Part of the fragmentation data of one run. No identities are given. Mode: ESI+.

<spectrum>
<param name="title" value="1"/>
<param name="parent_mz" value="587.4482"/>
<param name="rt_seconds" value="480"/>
<Mz>115.075 117.090 133.088 218.997 226.952 292.921 301.203 326.846 343.068 402.263 447.719 511.426 543.791 587.447</Mz>
<i>100 153 190 116 106 90 137 185 95 132 90 169 90 999</i>
</spectrum>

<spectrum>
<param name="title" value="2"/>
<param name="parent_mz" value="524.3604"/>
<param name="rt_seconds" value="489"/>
<Mz>115.108 173.153 197.108 214.162 231.184 233.172 290.822 335.016 478.199 482.686 482.721 521.583 522.589 524.360</Mz>
<i>88 158 73 82 100 79 82 82 91 79 112 100 94 999</i>
</spectrum>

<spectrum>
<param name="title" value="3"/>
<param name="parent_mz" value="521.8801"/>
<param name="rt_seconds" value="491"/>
<Mz>115.112 117.088 173.153 233.171 293.283 302.854 307.265 329.191 359.266 371.253 403.232 429.285 484.294 519.589</Mz>
<i>999 376 391 348 405 376 376 376 521 420 376 391 420 348</i>
</spectrum>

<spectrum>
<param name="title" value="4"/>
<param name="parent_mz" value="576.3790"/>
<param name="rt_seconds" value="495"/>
<Mz>89.063 153.152 156.183 243.116 303.135 377.214 436.973 438.986 460.652 521.879 525.302 542.353 574.420 576.386</Mz>
<i>160 146 138 138 133 133 133 133 133 151 160 146 146 999</i>
</spectrum>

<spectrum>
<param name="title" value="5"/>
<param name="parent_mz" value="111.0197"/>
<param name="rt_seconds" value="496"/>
<Mz>88.004 97.008 100.010 109.013</Mz>
<i>818 848 999 242</i>
</spectrum>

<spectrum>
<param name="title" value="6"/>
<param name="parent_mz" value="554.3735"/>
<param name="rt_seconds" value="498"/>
<Mz>115.113 133.096 141.155 173.153 177.113 183.954 239.151 286.273 459.783 490.791 518.127 551.628 551.901 554.372</Mz>
<i>252 263 221 484 410 231 242 305 242 294 252 263 263 999</i>
</spectrum>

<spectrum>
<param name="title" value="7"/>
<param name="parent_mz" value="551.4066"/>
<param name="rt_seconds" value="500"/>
<Mz>81.029 115.113 117.112 135.103 160.148 162.907 173.151 174.158 214.159 233.174 243.176 272.194 300.354 301.214</Mz>
<i>379 619 329 607 341 417 999 695 468 329 354 506 367 379</i>
</spectrum>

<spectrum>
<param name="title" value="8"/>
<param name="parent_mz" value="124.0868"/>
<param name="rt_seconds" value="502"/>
<Mz>83.058 124.088</Mz>
<i>168 999</i>
</spectrum>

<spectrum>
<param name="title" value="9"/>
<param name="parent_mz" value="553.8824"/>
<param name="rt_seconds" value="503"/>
<Mz>101.091 115.112 159.204 173.151 173.170 209.919 270.275 286.269 439.119 486.355 550.640 550.913 551.630 553.887</Mz>
<i>183 177 219 207 160 195 166 189 166 183 213 225 633 999</i>
</spectrum>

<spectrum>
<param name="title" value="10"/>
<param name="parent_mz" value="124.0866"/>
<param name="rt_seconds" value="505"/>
<Mz>123.089 123.967 124.027 124.087</Mz>
<i>257 167 151 999</i>
</spectrum>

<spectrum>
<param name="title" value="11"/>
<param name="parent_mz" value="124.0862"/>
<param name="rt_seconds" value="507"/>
<Mz>96.067 124.086</Mz>
<i>179 999</i>
</spectrum>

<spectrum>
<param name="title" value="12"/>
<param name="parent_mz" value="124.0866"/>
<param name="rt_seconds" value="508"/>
<Mz>123.093 124.045 124.087 124.134</Mz>
<i>115 216 999 210</i>
</spectrum>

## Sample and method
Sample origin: Homo sapiens
MS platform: maXis
Sample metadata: clinical group: healthy; material: skin swab, upper back; method: reverse phase C18, positive ESI, Maxis Impact II; time: Week 7
Project: Lululemon clothes study
Repository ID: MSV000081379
